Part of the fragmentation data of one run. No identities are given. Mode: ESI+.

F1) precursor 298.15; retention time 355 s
94.096 <2>
128.840 <2>
136.062 <7>
152.062 <4>
167.074 <12>
179.073 <4>
180.081 <100>
182.097 <17>
208.076 <6>
210.091 <37>
221.935 <2>
253.097 <19>
254.082 <26>

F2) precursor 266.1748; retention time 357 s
53.039 <3>
79.054 <4>
84.044 <3>
87.044 <4>
91.054 <3>
92.058 <1>
95.050 <2>
107.049 <100>
114.091 <2>
130.050 <2>
131.053 <1>
132.102 <18>
135.081 <30>
266.176 <27>

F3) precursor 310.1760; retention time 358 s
56.050 <4>
74.097 <3>
83.060 <6>
84.045 <71>
91.054 <38>
101.071 <4>
129.065 <12>
130.050 <100>
136.075 <12>
147.077 <10>
219.111 <3>
247.108 <5>
248.091 <7>
265.120 <14>

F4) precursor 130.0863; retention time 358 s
57.070 <2>
58.065 <16>
67.054 <6>
70.065 <2>
73.028 <4>
74.096 <2>
84.081 <51>
85.028 <2>
94.065 <4>
95.049 <4>
96.098 <1>
112.076 <100>
113.059 <2>
130.087 <50>

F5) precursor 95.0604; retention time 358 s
53.998 <100>
54.034 <93>
67.029 <2>
68.050 <4>
95.060 <38>

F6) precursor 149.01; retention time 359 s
59.049 <5>
62.929 <53>
69.939 <2>
73.065 <4>
121.967 <4>
125.911 <3>
125.998 <100>
130.840 <3>
140.826 <4>
149.013 <21>

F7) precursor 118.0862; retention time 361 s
53.003 <3>
58.066 <100>
59.073 <8>
76.075 <23>
100.075 <22>
118.086 <33>

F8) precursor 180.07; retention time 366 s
51.023 <2>
53.039 <20>
56.965 <32>
95.049 <4>
105.033 <100>
116.002 <4>
135.081 <2>

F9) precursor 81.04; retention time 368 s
53.998 <36>
54.034 <100>
66.048 <2>

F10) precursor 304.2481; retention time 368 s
53.002 <4>
55.055 <10>
57.070 <1>
69.070 <66>
71.049 <1>
83.086 <1>
91.054 <1>
111.116 <100>
130.066 <5>
135.910 <1>
166.931 <1>
199.168 <14>
260.717 <1>

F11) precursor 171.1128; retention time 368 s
55.055 <6>
57.057 <9>
58.065 <2>
72.045 <16>
83.086 <2>
84.045 <10>
84.081 <10>
89.071 <9>
108.080 <5>
112.076 <5>
125.108 <100>
130.050 <2>
130.087 <6>
171.113 <68>

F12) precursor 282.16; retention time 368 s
124.835 <2>
150.078 <4>
165.071 <5>
167.074 <4>
179.073 <8>
191.074 <3>
192.080 <28>
193.089 <33>
194.095 <100>
237.102 <91>

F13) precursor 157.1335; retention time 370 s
58.065 <8>
70.065 <51>
72.081 <8>
80.926 <4>
96.009 <4>
96.081 <37>
113.107 <100>
114.091 <20>
157.134 <7>

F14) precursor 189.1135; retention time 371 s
62.982 <13>
64.927 <7>
66.034 <54>
106.873 <6>
107.060 <100>
148.087 <56>
154.802 <7>
189.112 <65>

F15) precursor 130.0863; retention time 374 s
57.070 <3>
58.066 <20>
67.054 <4>
70.065 <2>
73.028 <8>
74.096 <2>
84.081 <55>
94.066 <4>
95.049 <4>
97.052 <3>
112.076 <100>
130.087 <52>

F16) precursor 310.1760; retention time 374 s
56.050 <5>
65.039 <1>
83.060 <5>
84.044 <63>
91.054 <38>
101.071 <4>
129.065 <15>
130.050 <100>
136.075 <13>
147.077 <10>
219.112 <2>
247.108 <4>
248.091 <7>
265.120 <14>

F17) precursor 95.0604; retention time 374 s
53.998 <100>
54.034 <69>
68.050 <4>
95.060 <33>

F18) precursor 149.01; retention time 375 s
56.036 <2>
62.929 <53>
73.065 <5>
88.896 <2>
95.014 <2>
107.987 <3>
121.965 <6>
125.997 <100>
126.916 <3>
149.014 <24>

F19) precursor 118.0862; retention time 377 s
58.066 <100>
59.073 <14>
70.914 <2>
76.076 <23>
100.075 <20>
118.086 <57>

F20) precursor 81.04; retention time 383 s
53.998 <42>
54.034 <100>
66.031 <2>
75.064 <3>

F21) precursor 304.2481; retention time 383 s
53.003 <7>
55.054 <11>
62.055 <1>
63.935 <1>
69.070 <79>
83.085 <2>
91.054 <2>
111.116 <100>
130.066 <4>
199.169 <16>

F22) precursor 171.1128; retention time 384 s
55.055 <11>
57.058 <5>
69.070 <3>
72.044 <23>
83.086 <3>
84.081 <9>
89.071 <10>
100.112 <5>
108.080 <4>
112.076 <4>
114.128 <2>
125.107 <100>
130.087 <4>
171.113 <71>

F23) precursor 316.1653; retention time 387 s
152.062 <3>
165.071 <3>
167.072 <11>
179.072 <4>
180.081 <100>
181.089 <2>
182.097 <16>
192.080 <2>
208.076 <6>
209.084 <2>
210.092 <38>
236.070 <2>
253.098 <26>
254.083 <27>

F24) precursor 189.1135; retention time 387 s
62.982 <8>
66.034 <44>
69.013 <3>
106.905 <4>
107.060 <100>
123.965 <4>
124.137 <4>
148.087 <42>
189.112 <71>

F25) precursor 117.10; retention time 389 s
72.045 <55>
74.096 <100>
100.075 <44>
117.103 <23>

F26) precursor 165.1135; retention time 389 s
53.048 <5>
66.034 <52>
83.061 <16>
107.060 <99>
124.087 <64>
132.068 <8>
135.078 <6>
148.087 <100>
165.113 <63>

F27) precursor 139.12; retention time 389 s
56.965 <12>
69.913 <5>
70.065 <7>
89.914 <7>
94.065 <7>
96.081 <7>
97.077 <15>
98.097 <11>
110.084 <6>
111.092 <16>
139.123 <100>

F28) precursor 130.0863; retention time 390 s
57.070 <3>
58.065 <20>
61.084 <2>
67.054 <7>
69.070 <3>
73.028 <8>
79.896 <2>
84.081 <60>
88.076 <2>
94.065 <7>
95.049 <3>
112.076 <100>
130.087 <54>

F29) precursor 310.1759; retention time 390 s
56.050 <3>
65.039 <2>
83.061 <8>
84.044 <70>
91.054 <42>
101.071 <2>
129.065 <14>
130.050 <100>
136.076 <14>
147.077 <13>
227.970 <5>
247.108 <3>
248.091 <7>
265.120 <16>

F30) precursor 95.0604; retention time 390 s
53.998 <100>
54.034 <93>
67.029 <3>
68.050 <3>
95.061 <32>

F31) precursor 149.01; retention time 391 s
52.067 <3>
62.929 <55>
74.096 <3>
75.929 <2>
98.985 <3>
114.067 <5>
121.967 <25>
123.965 <3>
125.997 <100>
130.087 <3>
144.103 <6>
144.981 <6>
146.980 <4>
149.014 <24>

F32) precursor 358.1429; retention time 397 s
96.044 <23>
121.010 <13>
133.052 <9>
140.016 <100>
149.006 <19>
166.032 <75>
182.027 <11>
184.042 <7>
208.041 <99>
225.069 <20>
253.064 <7>
271.073 <40>
295.073 <14>
313.084 <26>

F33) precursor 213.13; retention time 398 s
58.065 <7>
84.025 <3>
84.055 <4>
88.075 <3>
123.011 <12>
126.953 <3>
128.954 <4>
168.070 <100>
170.080 <37>
184.059 <3>
185.103 <35>

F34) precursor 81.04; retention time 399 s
52.025 <2>
53.998 <45>
54.034 <100>

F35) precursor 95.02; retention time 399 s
51.055 <2>
53.998 <100>
54.034 <100>
68.050 <2>

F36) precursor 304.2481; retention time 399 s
53.003 <3>
55.055 <14>
57.917 <1>
69.070 <89>
83.086 <3>
83.984 <1>
111.117 <100>
199.171 <11>
266.287 <2>
282.703 <2>
296.730 <2>

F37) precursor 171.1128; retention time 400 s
55.055 <9>
57.058 <13>
70.065 <4>
72.045 <47>
83.086 <5>
84.044 <7>
89.071 <19>
100.111 <6>
108.080 <7>
112.076 <22>
125.108 <100>
130.160 <4>
153.103 <6>
171.113 <77>

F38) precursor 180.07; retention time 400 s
53.039 <9>
56.965 <37>
105.033 <100>
107.050 <10>

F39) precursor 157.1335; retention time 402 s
55.055 <5>
58.065 <5>
70.065 <57>
72.081 <7>
96.081 <19>
113.108 <100>
114.091 <21>

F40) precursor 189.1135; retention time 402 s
62.068 <2>
62.982 <9>
66.034 <42>
89.964 <2>
107.060 <100>
148.087 <47>
189.113 <77>

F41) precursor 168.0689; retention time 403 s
53.003 <3>
56.050 <1>
58.066 <14>
59.049 <4>
62.900 <1>
63.928 <1>
86.097 <1>
89.060 <4>
95.060 <1>
123.011 <19>
141.021 <2>
147.873 <1>
151.096 <1>
168.068 <100>

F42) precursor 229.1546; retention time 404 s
54.061 <2>
58.065 <12>
59.073 <3>
60.081 <3>
70.065 <68>
70.893 <2>
70.980 <3>
96.081 <5>
114.055 <6>
142.086 <33>
229.157 <100>

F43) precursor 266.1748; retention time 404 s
53.039 <4>
79.054 <5>
84.044 <1>
87.044 <5>
91.054 <1>
95.049 <1>
107.049 <100>
114.091 <2>
130.050 <1>
132.102 <18>
135.081 <31>
266.175 <28>

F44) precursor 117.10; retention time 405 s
72.044 <60>
74.096 <100>
100.075 <56>
100.111 <5>
117.103 <28>

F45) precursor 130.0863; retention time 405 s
50.042 <1>
58.066 <22>
67.054 <4>
73.028 <7>
74.096 <2>
84.044 <2>
84.081 <55>
88.076 <3>
94.065 <7>
95.049 <3>
112.076 <100>
120.912 <2>
120.921 <2>
130.087 <55>

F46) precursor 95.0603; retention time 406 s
53.998 <100>
54.034 <95>
67.029 <4>
68.050 <2>
95.061 <18>

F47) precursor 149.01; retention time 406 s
51.023 <2>
62.929 <48>
73.065 <2>
101.871 <2>
107.987 <3>
121.967 <10>
125.998 <100>

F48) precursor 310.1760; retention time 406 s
56.050 <3>
83.061 <3>
84.044 <76>
91.054 <47>
101.071 <3>
129.066 <14>
130.050 <100>
136.075 <13>
147.077 <11>
227.970 <4>
247.108 <3>
248.091 <8>
265.120 <15>
273.331 <2>

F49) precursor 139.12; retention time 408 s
70.065 <7>
80.914 <6>
97.076 <12>
98.097 <12>
102.939 <5>
111.092 <20>
119.936 <6>
139.123 <100>

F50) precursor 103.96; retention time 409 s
58.065 <42>
60.081 <100>
62.982 <21>
99.889 <14>

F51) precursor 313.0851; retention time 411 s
94.065 <5>
96.044 <32>
98.984 <23>
112.022 <10>
121.010 <14>
133.052 <10>
140.016 <100>
149.005 <23>
166.032 <56>
182.027 <18>
194.026 <4>
208.042 <75>
225.070 <12>
271.073 <16>

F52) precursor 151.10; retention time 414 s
64.927 <40>
87.063 <19>
94.052 <4>
97.077 <4>
108.088 <4>
109.053 <24>
123.965 <6>
127.996 <100>

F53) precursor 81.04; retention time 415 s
53.998 <35>
54.034 <100>

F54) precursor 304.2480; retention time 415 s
53.002 <5>
55.054 <12>
69.070 <79>
83.086 <2>
111.116 <100>
130.066 <2>
199.168 <13>

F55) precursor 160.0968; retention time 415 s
55.054 <5>
55.938 <4>
56.064 <5>
63.932 <5>
69.033 <26>
70.065 <39>
86.060 <23>
88.075 <6>
98.060 <92>
98.097 <7>
100.075 <14>
124.076 <7>
142.086 <100>
160.097 <89>

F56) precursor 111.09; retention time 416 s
55.054 <4>
69.070 <30>
70.065 <27>
83.060 <10>
111.092 <100>

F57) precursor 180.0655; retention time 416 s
51.023 <3>
53.039 <20>
55.926 <2>
56.965 <10>
62.982 <2>
95.049 <3>
105.034 <100>
107.049 <3>

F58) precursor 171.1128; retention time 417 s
55.055 <13>
57.058 <8>
69.070 <7>
72.044 <46>
84.044 <8>
84.081 <14>
89.071 <8>
100.111 <5>
108.080 <5>
112.076 <18>
125.108 <100>
130.087 <6>
154.105 <4>
171.113 <72>

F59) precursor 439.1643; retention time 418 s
153.069 <6>
167.074 <6>
168.080 <15>
180.081 <27>
183.068 <6>
196.075 <77>
198.093 <23>
208.076 <8>
224.070 <16>
225.079 <10>
226.088 <100>
234.077 <19>
269.091 <79>
349.052 <81>

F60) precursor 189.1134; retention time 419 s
63.989 <1>
64.927 <2>
66.034 <40>
71.053 <1>
82.094 <1>
106.904 <2>
107.060 <100>
123.964 <2>
142.963 <1>
148.087 <45>
189.113 <75>

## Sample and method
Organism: Homo sapiens
Instrument: Q Exactive
Preparation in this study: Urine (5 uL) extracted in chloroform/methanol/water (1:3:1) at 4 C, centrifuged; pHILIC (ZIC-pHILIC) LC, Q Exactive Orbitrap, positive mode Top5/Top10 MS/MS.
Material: urine
Smoking: ExSmoker
Extract: chloroform/methanol/water (1:3:1)
Method: pHILIC, Q Exactive, positive mode MS/MS
Clinical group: resistant hypertension patients
Study: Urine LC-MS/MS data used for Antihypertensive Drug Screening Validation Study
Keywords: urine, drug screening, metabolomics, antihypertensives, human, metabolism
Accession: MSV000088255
